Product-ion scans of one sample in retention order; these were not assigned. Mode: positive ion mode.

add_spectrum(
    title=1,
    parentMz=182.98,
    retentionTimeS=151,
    peaks=[(105.0338, 108), (113.9638, 1000), (116.9664, 39), (131.9742, 236), (139.9819, 35), (141.9586, 302), (141.9776, 163), (155.9743, 35), (159.9689, 181)]
)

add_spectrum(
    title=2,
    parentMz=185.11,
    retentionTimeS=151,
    peaks=[(107.0858, 902), (114.9562, 919), (116.9721, 777), (117.9798, 1000), (121.1017, 901), (139.0751, 546), (139.1115, 513), (143.9745, 718), (149.1317, 665), (167.1066, 606)]
)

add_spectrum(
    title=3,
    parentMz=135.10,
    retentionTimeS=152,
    peaks=[(105.0703, 52), (107.0495, 315), (107.0858, 1000), (117.0706, 76)]
)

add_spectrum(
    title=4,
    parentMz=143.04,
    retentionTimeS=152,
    peaks=[(102.0133, 165), (116.9664, 32), (117.9663, 52), (120.0236, 1000), (125.0960, 84)]
)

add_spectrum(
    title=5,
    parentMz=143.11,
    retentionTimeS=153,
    peaks=[(101.9504, 62), (102.0133, 160), (107.0856, 54), (114.9656, 64), (117.9663, 69), (120.0236, 1000), (125.0962, 104), (143.1067, 116)]
)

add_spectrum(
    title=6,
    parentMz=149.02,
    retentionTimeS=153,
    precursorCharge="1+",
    peaks=[(105.0337, 198), (107.9505, 12), (115.9702, 39), (121.0285, 164), (121.0396, 21), (121.1013, 26), (130.9663, 27), (131.0491, 36), (138.9857, 20), (149.0232, 1000)]
)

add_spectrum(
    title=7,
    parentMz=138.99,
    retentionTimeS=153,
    peaks=[(114.9711, 42), (115.9702, 1000), (121.0285, 125), (121.1013, 48)]
)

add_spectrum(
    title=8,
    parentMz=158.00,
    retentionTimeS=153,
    peaks=[(106.9922, 866), (125.0026, 1000), (158.0029, 48)]
)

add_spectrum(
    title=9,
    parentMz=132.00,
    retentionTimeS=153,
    peaks=[(104.0091, 34), (113.9639, 444), (115.9642, 44), (122.0193, 1000), (132.0040, 36)]
)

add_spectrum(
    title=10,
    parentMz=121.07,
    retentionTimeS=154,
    peaks=[(115.9701, 1000)]
)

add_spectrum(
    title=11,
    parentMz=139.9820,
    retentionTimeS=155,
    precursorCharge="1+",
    peaks=[(116.9663, 1000), (139.9820, 854)]
)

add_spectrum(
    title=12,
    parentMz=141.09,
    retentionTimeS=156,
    peaks=[(100.0243, 53), (115.9698, 39), (116.9661, 358), (117.9662, 1000), (123.0800, 53), (123.1165, 45), (126.9716, 53), (141.0904, 45)]
)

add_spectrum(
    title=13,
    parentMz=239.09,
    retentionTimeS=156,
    peaks=[(105.0341, 53), (133.0855, 55), (163.0752, 49), (192.9486, 318), (200.9182, 102), (215.9639, 190), (218.9283, 99), (228.9142, 56), (239.0884, 1000)]
)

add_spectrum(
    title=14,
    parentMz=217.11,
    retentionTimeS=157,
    peaks=[(111.0441, 357), (129.0547, 73), (129.0698, 95), (155.0701, 698), (173.0809, 832), (175.9380, 69), (193.9471, 1000), (199.0966, 67), (206.9353, 91), (211.9574, 68)]
)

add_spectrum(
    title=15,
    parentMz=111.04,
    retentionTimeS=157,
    peaks=[(100.5649, 1000), (106.0040, 988)]
)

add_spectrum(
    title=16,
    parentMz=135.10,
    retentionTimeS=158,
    peaks=[(105.0702, 59), (107.0494, 251), (107.0858, 1000)]
)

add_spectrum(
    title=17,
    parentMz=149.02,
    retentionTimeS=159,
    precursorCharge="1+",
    peaks=[(105.0338, 190), (111.0441, 10), (115.9701, 41), (121.0285, 149), (121.0393, 20), (121.1013, 25), (130.9663, 28), (131.0492, 56), (138.9859, 9), (149.0232, 1000)]
)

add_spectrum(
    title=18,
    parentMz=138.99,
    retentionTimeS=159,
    peaks=[(114.9709, 44), (115.9702, 1000), (121.0284, 133), (121.1011, 45)]
)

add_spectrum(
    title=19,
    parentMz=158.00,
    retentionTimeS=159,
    peaks=[(102.0917, 32), (106.9922, 755), (125.0025, 1000), (158.0029, 47)]
)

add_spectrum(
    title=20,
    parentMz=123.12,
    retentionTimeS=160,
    peaks=[(100.0247, 1000), (105.0339, 78), (116.9665, 261), (117.9661, 595), (118.0350, 161), (123.1169, 905)]
)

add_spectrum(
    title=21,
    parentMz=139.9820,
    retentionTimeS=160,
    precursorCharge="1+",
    peaks=[(116.9663, 1000), (139.9820, 887)]
)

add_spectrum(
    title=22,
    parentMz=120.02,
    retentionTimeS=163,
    peaks=[(102.0135, 94), (102.0917, 267), (114.9711, 991), (120.0235, 1000)]
)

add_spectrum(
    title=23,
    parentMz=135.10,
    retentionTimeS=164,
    peaks=[(105.0701, 64), (107.0495, 232), (107.0858, 1000), (116.9672, 48)]
)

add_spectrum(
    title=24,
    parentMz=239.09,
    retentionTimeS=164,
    peaks=[(105.0340, 99), (163.0755, 73), (192.9479, 348), (200.9185, 270), (209.1865, 65), (215.9637, 234), (218.9300, 117), (239.0885, 1000)]
)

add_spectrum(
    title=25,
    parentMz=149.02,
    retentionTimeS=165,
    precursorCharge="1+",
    peaks=[(105.0338, 220), (111.0444, 10), (115.9703, 33), (121.0284, 166), (121.1011, 25), (125.9612, 11), (130.9665, 21), (131.0494, 38), (138.9857, 10), (149.0232, 1000)]
)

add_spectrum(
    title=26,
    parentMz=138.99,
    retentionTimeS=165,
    peaks=[(113.9639, 33), (115.9702, 1000), (121.0284, 161), (121.1011, 62)]
)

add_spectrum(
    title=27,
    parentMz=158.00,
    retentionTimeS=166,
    peaks=[(106.9922, 754), (125.0026, 1000), (158.0028, 38)]
)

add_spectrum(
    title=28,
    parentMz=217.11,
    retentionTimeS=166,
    peaks=[(101.0599, 68), (111.0440, 545), (126.8730, 43), (129.0700, 202), (155.0703, 1000), (173.0806, 767), (175.9362, 70), (193.9473, 823), (206.9358, 71)]
)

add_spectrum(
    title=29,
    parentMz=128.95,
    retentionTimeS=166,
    peaks=[(101.0258, 64), (101.0601, 122), (106.0044, 65), (111.0808, 677), (125.9497, 55), (128.9508, 1000)]
)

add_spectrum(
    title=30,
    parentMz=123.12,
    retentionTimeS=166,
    peaks=[(100.0247, 1000), (105.0339, 55), (116.9662, 199), (117.9662, 471), (118.0350, 149), (123.1172, 538)]
)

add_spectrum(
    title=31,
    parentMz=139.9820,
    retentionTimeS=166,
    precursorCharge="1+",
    peaks=[(116.9663, 1000), (139.9820, 947)]
)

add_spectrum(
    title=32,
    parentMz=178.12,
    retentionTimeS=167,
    peaks=[(119.0493, 274), (136.9317, 23), (154.9416, 100), (154.9690, 61), (172.9525, 115), (178.1225, 1000)]
)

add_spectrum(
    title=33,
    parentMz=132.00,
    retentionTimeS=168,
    peaks=[(104.0087, 42), (113.9639, 346), (122.0193, 1000)]
)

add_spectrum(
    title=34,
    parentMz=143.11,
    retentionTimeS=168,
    peaks=[(101.0712, 58), (101.9503, 66), (102.0132, 163), (114.9663, 32), (120.0237, 1000), (125.0961, 85), (143.1062, 125)]
)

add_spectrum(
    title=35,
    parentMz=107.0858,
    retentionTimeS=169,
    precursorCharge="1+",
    peaks=[(105.0445, 44), (105.0701, 477), (107.0858, 1000)]
)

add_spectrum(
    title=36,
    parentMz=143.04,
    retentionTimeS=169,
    peaks=[(101.9504, 55), (102.0134, 144), (117.9660, 57), (120.0237, 1000), (125.0962, 80)]
)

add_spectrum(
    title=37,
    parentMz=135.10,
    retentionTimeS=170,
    peaks=[(105.0702, 41), (107.0494, 231), (107.0857, 1000)]
)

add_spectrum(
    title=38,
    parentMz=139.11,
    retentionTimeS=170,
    peaks=[(115.9701, 1000), (116.9658, 71), (121.0285, 117), (121.1009, 38), (139.1117, 117)]
)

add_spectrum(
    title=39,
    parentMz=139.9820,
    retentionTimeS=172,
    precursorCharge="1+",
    peaks=[(116.9663, 1000), (139.9820, 860)]
)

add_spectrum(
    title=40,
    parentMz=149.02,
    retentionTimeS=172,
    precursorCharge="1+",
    peaks=[(105.0337, 258), (115.9702, 30), (121.0285, 169), (121.0397, 29), (121.0645, 8), (121.1011, 21), (130.9663, 39), (131.0492, 53), (138.9860, 22), (149.0232, 1000)]
)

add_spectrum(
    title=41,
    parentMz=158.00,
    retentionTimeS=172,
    peaks=[(106.9922, 705), (125.0026, 1000), (158.0028, 34)]
)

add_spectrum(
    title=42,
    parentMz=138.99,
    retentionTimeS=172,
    peaks=[(113.9638, 34), (115.9702, 1000), (121.0285, 145), (121.1012, 53)]
)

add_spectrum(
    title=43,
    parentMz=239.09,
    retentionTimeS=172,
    peaks=[(105.0340, 86), (189.0063, 44), (192.9481, 325), (200.9189, 182), (215.9641, 189), (239.0887, 1000)]
)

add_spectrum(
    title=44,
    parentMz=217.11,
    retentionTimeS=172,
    peaks=[(101.0603, 88), (111.0443, 703), (129.0544, 108), (129.0704, 110), (130.0312, 75), (155.0702, 1000), (173.0808, 849), (193.9473, 886), (206.9355, 92)]
)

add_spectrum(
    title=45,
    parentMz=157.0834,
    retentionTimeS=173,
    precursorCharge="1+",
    peaks=[(111.0806, 31), (111.1172, 19), (115.9645, 105), (121.1011, 24), (126.9557, 75), (129.0695, 23), (133.9500, 21), (139.1116, 101), (151.9597, 17), (157.0834, 1000)]
)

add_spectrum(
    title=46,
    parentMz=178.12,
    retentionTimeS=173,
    peaks=[(119.0492, 318), (119.1506, 15), (136.9309, 29), (154.9415, 93), (154.9693, 68), (172.9530, 118), (178.1225, 1000)]
)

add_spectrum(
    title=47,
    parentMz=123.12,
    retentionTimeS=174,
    peaks=[(100.0246, 1000), (100.9313, 46), (116.9662, 209), (117.9661, 604), (118.0351, 221), (123.1170, 769)]
)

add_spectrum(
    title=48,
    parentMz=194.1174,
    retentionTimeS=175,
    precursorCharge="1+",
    peaks=[(107.0495, 27), (118.9542, 22), (135.0440, 376), (136.1119, 58), (141.9701, 189), (142.9786, 83), (152.9624, 23), (156.9573, 25), (170.9730, 325), (194.1173, 1000)]
)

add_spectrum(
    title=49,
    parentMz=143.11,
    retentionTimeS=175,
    peaks=[(101.9503, 63), (102.0134, 101), (107.0857, 65), (114.9655, 74), (117.9664, 35), (120.0237, 1000), (125.0961, 93), (143.1064, 144)]
)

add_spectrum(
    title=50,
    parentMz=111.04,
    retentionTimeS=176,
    peaks=[(100.6856, 1000)]
)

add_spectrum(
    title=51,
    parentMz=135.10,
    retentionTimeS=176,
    peaks=[(107.0494, 171), (107.0858, 1000)]
)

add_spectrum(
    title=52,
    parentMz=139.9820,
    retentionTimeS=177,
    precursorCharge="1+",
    peaks=[(116.9663, 1000), (139.9820, 801)]
)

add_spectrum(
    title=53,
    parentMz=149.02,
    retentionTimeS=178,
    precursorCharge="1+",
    peaks=[(105.0337, 171), (111.0441, 10), (115.9699, 28), (121.0285, 159), (121.0393, 30), (121.1010, 21), (130.9663, 21), (131.0492, 42), (138.9860, 17), (149.0231, 1000)]
)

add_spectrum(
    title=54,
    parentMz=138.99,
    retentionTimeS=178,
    peaks=[(113.9637, 34), (115.9701, 1000), (121.0284, 127), (121.1012, 54)]
)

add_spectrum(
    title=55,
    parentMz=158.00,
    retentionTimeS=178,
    peaks=[(102.0916, 48), (106.9922, 731), (111.9686, 34), (125.0026, 1000), (158.0028, 35)]
)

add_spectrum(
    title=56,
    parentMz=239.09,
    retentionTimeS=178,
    peaks=[(163.0755, 78), (186.0326, 45), (192.9481, 249), (200.9185, 163), (215.9642, 167), (218.9282, 80), (222.1018, 52), (228.9122, 56), (239.0884, 1000)]
)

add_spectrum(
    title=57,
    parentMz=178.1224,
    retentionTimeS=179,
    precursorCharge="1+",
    peaks=[(119.0492, 270), (126.0891, 15), (150.0267, 19), (154.9415, 75), (154.9688, 92), (172.9528, 138), (178.1224, 1000)]
)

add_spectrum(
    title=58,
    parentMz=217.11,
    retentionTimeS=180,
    peaks=[(111.0441, 515), (129.0545, 76), (129.0700, 149), (142.1640, 59), (155.0699, 959), (169.9408, 59), (173.0806, 767), (193.9471, 1000), (206.9353, 89)]
)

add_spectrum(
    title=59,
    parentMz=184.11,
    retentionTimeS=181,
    peaks=[(101.9501, 229), (113.9640, 218), (114.9649, 172), (116.9662, 56), (119.9605, 71), (141.9788, 97), (142.9800, 67), (155.9766, 75), (161.0990, 1000), (184.1136, 61)]
)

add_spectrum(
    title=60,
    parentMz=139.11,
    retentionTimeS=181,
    peaks=[(114.9710, 43), (115.9701, 1000), (116.9658, 74), (121.0285, 138), (121.1013, 56), (139.1115, 118)]
)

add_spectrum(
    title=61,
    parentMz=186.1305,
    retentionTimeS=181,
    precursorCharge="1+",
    peaks=[(107.0522, 98), (123.1169, 98), (127.0937, 125), (145.1040, 504), (163.0022, 78), (163.1146, 1000)]
)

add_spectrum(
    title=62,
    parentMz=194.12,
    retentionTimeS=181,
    peaks=[(107.0493, 57), (118.9545, 17), (135.0440, 343), (136.1117, 53), (141.9703, 147), (142.9778, 104), (147.9567, 18), (156.9576, 21), (170.9730, 292), (194.1173, 1000)]
)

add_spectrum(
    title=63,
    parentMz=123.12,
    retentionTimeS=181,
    peaks=[(100.0247, 1000), (116.9664, 225), (117.9661, 531), (118.0349, 193), (123.1169, 716)]
)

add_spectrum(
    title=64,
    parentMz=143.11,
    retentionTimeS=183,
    peaks=[(101.0711, 57), (101.9501, 35), (102.0133, 135), (107.0860, 32), (114.9647, 70), (117.9661, 33), (120.0237, 1000), (125.0963, 107), (143.1066, 142)]
)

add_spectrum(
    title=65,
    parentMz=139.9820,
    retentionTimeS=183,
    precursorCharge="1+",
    peaks=[(116.9662, 1000), (139.9820, 925)]
)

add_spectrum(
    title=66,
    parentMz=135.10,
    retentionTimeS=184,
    peaks=[(104.9762, 38), (105.0702, 55), (107.0494, 173), (107.0858, 1000)]
)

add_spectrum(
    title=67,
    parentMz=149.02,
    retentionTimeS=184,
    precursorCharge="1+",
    peaks=[(105.0337, 160), (107.9507, 10), (111.0444, 21), (115.9702, 30), (121.0285, 174), (121.0396, 33), (121.1011, 19), (131.0490, 45), (138.9859, 11), (149.0232, 1000)]
)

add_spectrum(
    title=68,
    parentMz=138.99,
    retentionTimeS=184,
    peaks=[(113.9637, 32), (115.9702, 1000), (116.9719, 39), (121.0283, 150), (121.1012, 56)]
)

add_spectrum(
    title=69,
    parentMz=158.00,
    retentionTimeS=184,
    peaks=[(102.0917, 38), (106.9922, 737), (125.0025, 1000), (158.0025, 43)]
)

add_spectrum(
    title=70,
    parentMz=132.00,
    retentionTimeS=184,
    peaks=[(104.0090, 35), (113.9639, 391), (122.0193, 1000)]
)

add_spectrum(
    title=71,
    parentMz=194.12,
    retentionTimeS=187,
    peaks=[(107.0494, 42), (116.9669, 14), (135.0440, 351), (136.1122, 76), (141.9701, 138), (142.9781, 70), (152.9632, 17), (156.9576, 42), (170.9730, 273), (194.1174, 1000)]
)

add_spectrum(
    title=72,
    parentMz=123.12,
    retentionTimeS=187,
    peaks=[(100.0247, 1000), (105.0338, 83), (108.9950, 51), (116.9663, 112), (117.9661, 723), (118.0350, 202), (123.1169, 972)]
)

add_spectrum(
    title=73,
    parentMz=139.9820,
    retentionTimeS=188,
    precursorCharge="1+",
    peaks=[(116.9663, 1000), (139.9820, 916)]
)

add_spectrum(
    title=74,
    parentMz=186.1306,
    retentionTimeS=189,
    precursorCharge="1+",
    peaks=[(107.0522, 46), (108.8537, 47), (145.1044, 366), (163.1147, 1000), (181.1252, 69), (183.9102, 51)]
)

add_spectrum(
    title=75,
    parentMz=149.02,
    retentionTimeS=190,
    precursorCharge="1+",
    peaks=[(105.0337, 144), (107.0861, 8), (107.9507, 9), (115.9699, 25), (121.0285, 162), (121.1014, 23), (125.9613, 8), (130.9665, 29), (131.0491, 47), (149.0232, 1000)]
)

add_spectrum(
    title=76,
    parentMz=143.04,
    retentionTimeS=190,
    peaks=[(101.0712, 63), (101.9502, 70), (102.0133, 114), (118.9627, 30), (120.0237, 1000), (125.0962, 105)]
)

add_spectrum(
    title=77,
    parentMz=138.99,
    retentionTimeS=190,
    peaks=[(115.9701, 1000), (121.0285, 155), (121.1011, 60)]
)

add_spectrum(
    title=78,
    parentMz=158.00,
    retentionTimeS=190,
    peaks=[(102.0917, 51), (106.9922, 706), (125.0026, 1000), (158.0030, 40)]
)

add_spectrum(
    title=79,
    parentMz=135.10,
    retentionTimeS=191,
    peaks=[(105.0699, 58), (107.0495, 336), (107.0857, 1000)]
)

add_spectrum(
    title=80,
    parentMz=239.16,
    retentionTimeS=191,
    peaks=[(105.0337, 264), (112.0884, 157), (123.9354, 158), (163.0754, 272), (192.9484, 1000), (200.9180, 383), (215.9641, 229), (239.1618, 589)]
)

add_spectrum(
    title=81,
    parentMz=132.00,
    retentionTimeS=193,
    peaks=[(104.0091, 69), (113.9639, 271), (122.0193, 1000)]
)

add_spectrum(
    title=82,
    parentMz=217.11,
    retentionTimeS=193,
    peaks=[(101.0601, 107), (105.8956, 66), (111.0442, 620), (129.0551, 82), (129.0700, 84), (155.0699, 880), (173.0810, 1000), (175.9366, 78), (193.9474, 910), (206.9359, 111)]
)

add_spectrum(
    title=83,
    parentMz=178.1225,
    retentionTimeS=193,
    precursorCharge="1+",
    peaks=[(101.9884, 16), (105.1175, 14), (119.0493, 282), (150.0266, 26), (154.9417, 63), (154.9692, 81), (172.9524, 119), (178.1224, 1000)]
)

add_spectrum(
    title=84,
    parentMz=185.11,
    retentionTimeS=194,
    peaks=[(107.0857, 366), (109.1011, 331), (111.0800, 374), (116.9721, 541), (117.9802, 1000), (121.1018, 381), (139.1116, 386), (143.9965, 438), (161.9697, 609), (167.1440, 356)]
)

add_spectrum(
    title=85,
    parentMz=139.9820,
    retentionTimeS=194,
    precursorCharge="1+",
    peaks=[(116.9663, 1000), (139.9820, 817)]
)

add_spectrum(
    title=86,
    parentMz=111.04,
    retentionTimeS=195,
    peaks=[(101.0261, 1000)]
)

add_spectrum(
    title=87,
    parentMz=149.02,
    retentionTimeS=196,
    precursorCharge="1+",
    peaks=[(105.0338, 170), (107.9509, 6), (111.0443, 17), (115.9702, 22), (121.0286, 168), (121.0396, 24), (121.1014, 9), (130.9663, 18), (131.0493, 46), (149.0232, 1000)]
)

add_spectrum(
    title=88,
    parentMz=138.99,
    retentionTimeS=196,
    peaks=[(115.9702, 1000), (121.0283, 161), (121.1013, 71)]
)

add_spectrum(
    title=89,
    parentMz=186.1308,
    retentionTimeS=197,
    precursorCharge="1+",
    peaks=[(107.0526, 70), (118.0004, 37), (130.1227, 45), (145.1042, 192), (163.1147, 1000), (181.1250, 37)]
)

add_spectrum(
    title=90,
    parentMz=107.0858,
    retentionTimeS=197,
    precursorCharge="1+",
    peaks=[(105.0450, 39), (105.0702, 472), (107.0858, 1000)]
)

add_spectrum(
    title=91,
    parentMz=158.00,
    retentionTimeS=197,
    peaks=[(102.0916, 44), (106.9922, 696), (125.0026, 1000), (158.0027, 46)]
)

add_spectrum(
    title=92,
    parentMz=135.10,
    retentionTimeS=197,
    peaks=[(105.0705, 62), (107.0495, 291), (107.0858, 1000)]
)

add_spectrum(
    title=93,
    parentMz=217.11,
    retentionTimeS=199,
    peaks=[(111.0441, 524), (114.8551, 56), (129.0553, 64), (129.0703, 93), (155.0703, 868), (159.1477, 56), (173.0808, 1000), (192.9467, 61), (193.9472, 843), (199.0964, 59)]
)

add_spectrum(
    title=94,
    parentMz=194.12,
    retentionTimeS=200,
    peaks=[(107.0494, 22), (108.9610, 20), (116.9664, 16), (135.0440, 347), (136.1117, 54), (141.9701, 138), (142.9787, 75), (156.9570, 13), (170.9730, 294), (194.1173, 1000)]
)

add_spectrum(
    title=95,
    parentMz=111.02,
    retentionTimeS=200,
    peaks=[(100.8291, 1000)]
)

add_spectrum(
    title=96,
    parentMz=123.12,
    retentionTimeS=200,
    peaks=[(100.0247, 1000), (105.0340, 48), (116.9664, 57), (117.9661, 378), (118.0349, 233), (123.1170, 648)]
)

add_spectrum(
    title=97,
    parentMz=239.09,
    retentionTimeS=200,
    peaks=[(105.0338, 99), (163.0748, 47), (192.9480, 236), (200.9177, 67), (215.9639, 165), (218.9282, 57), (239.0886, 1000)]
)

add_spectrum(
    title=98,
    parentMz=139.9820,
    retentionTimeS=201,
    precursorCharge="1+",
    peaks=[(116.9663, 1000), (139.9820, 837)]
)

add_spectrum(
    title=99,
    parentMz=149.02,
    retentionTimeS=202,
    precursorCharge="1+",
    peaks=[(103.0545, 6), (105.0337, 138), (111.0444, 18), (115.9696, 18), (121.0285, 161), (121.1012, 25), (130.9662, 28), (131.0491, 50), (138.9856, 7), (149.0232, 1000)]
)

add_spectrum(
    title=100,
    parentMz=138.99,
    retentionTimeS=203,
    peaks=[(113.9637, 49), (115.9702, 1000), (121.0285, 198), (121.1015, 112)]
)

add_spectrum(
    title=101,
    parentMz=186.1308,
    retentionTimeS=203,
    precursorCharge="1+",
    peaks=[(107.0523, 35), (116.9976, 32), (121.0679, 51), (123.1169, 43), (127.0940, 37), (130.1219, 55), (138.0807, 32), (144.9926, 34), (145.1042, 178), (163.1148, 1000)]
)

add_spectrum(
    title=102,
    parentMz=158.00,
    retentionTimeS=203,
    peaks=[(102.0917, 62), (106.9922, 832), (125.0026, 1000), (158.0033, 39)]
)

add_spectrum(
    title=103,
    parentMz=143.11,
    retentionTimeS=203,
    peaks=[(101.0712, 68), (101.9501, 82), (102.0134, 130), (119.9613, 62), (120.0238, 1000), (125.0960, 88), (143.1066, 134)]
)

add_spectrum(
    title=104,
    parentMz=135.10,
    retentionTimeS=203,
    peaks=[(105.0704, 72), (107.0495, 227), (107.0858, 1000), (109.0649, 52)]
)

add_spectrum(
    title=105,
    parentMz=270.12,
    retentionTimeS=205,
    peaks=[(128.0843, 31), (157.1637, 36), (176.1428, 445), (184.0518, 41), (194.0727, 44), (212.0832, 634), (228.9143, 47), (252.1146, 1000), (255.8627, 38), (270.1239, 273)]
)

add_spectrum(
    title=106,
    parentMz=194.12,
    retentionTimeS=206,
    peaks=[(107.0495, 25), (108.9616, 18), (135.0440, 363), (136.1121, 59), (141.9703, 157), (142.9779, 76), (147.9570, 19), (156.9570, 39), (170.9729, 274), (194.1174, 1000)]
)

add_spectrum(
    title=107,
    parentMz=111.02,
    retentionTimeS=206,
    peaks=[(106.0045, 1000)]
)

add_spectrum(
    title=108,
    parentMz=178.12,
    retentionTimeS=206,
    peaks=[(119.0494, 272), (150.0271, 34), (154.9420, 26), (154.9688, 27), (160.0847, 17), (172.9525, 108), (178.1224, 1000)]
)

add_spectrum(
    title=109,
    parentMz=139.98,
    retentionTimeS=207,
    peaks=[(116.9663, 1000), (139.9820, 810)]
)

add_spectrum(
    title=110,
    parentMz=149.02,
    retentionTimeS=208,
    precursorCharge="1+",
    peaks=[(105.0337, 132), (107.0856, 6), (111.0442, 8), (115.9702, 23), (121.0285, 156), (121.0395, 21), (121.1011, 20), (130.9664, 10), (131.0491, 36), (149.0232, 1000)]
)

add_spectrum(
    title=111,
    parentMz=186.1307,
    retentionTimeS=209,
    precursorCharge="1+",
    peaks=[(104.0710, 34), (107.0527, 125), (117.0725, 36), (127.0936, 38), (145.1042, 281), (163.0023, 53), (163.1147, 1000), (181.1245, 38)]
)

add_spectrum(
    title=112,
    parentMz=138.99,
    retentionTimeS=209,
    peaks=[(113.9639, 56), (115.9702, 1000), (121.0285, 272), (121.1013, 85)]
)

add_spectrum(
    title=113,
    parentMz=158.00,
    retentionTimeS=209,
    peaks=[(102.0916, 67), (106.9922, 728), (125.0026, 1000)]
)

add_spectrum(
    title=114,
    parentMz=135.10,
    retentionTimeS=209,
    peaks=[(107.0496, 375), (107.0856, 1000), (132.0947, 47)]
)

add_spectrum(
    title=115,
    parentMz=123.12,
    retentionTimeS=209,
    peaks=[(100.0247, 1000), (105.0337, 67), (116.9666, 51), (117.9661, 396), (118.0351, 264), (123.1170, 619)]
)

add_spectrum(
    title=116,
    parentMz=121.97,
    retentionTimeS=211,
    peaks=[(116.9664, 1000)]
)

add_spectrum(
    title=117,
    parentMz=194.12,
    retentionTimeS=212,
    peaks=[(107.0495, 56), (135.0441, 358), (136.1122, 63), (141.9706, 116), (142.9781, 75), (147.9576, 13), (152.9624, 13), (156.9573, 43), (170.9729, 277), (194.1174, 1000)]
)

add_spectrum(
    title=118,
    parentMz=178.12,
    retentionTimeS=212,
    peaks=[(119.0493, 333), (145.8105, 16), (150.0270, 21), (154.9417, 70), (154.9687, 67), (158.1176, 15), (172.9528, 110), (178.1225, 1000)]
)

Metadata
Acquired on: qExactive
Study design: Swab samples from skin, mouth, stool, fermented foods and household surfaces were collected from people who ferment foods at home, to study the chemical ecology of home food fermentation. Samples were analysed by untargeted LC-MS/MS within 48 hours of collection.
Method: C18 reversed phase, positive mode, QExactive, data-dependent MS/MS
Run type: blank
Study: Fermentation Festival Samples GNPS
MassIVE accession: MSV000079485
